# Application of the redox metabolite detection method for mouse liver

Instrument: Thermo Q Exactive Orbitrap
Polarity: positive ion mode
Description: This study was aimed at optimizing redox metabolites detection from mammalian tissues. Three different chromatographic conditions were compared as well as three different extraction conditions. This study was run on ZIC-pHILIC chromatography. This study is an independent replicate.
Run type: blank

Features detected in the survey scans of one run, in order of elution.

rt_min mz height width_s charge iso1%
1.62 333.299 2.6e4 77 - -
1.65 181.122 2.3e4 12 - -
1.65 293.195 2.3e4 17 - -
1.65 234.149 2.0e4 17 - -
1.67 405.300 2.0e4 12 - -
1.67 388.342 1.9e4 15 - -
1.70 247.227 2.4e4 15 - -
1.70 118.065 2.1e4 9 - -
1.72 170.118 2.5e4 30 - -
1.72 361.222 2.3e4 14 - -
1.75 135.080 2.5e4 18 - -
1.75 478.389 2.2e4 8 - -
1.75 164.107 1.7e4 12 - -
1.80 189.149 2.0e4 17 - -
1.80 220.199 2.0e4 35 - -
1.83 193.159 2.6e4 18 - -
1.83 224.185 2.1e4 18 - -
1.85 142.086 2.6e4 21 - -
1.85 272.258 2.6e4 14 - -
1.88 109.101 2.2e4 15 - -
1.90 226.097 2.6e4 41 - -
1.90 150.128 1.8e4 11 - -
1.93 769.708 2.5e4 23 - -
1.95 81.045 2.7e4 8 - -
1.95 356.221 2.4e4 23 - -
1.95 436.304 2.2e4 6 - -
1.98 439.382 2.6e4 54 - -
1.98 126.128 2.1e4 18 - -
2.00 238.228 2.3e4 15 - -
2.00 764.674 2.3e4 11 - -
2.00 220.133 2.1e4 24 - -
2.00 284.294 2.0e4 11 - -
2.03 164.136 2.4e4 33 - -
2.03 131.086 2.1e4 8 - -
2.05 185.154 2.1e4 14 - -
2.10 195.088 2.6e4 32 - -
2.10 174.112 2.5e4 68 - -
2.10 432.387 2.5e4 21 - -
2.10 200.201 2.3e4 8 - -
2.10 116.016 2.3e4 15 - -
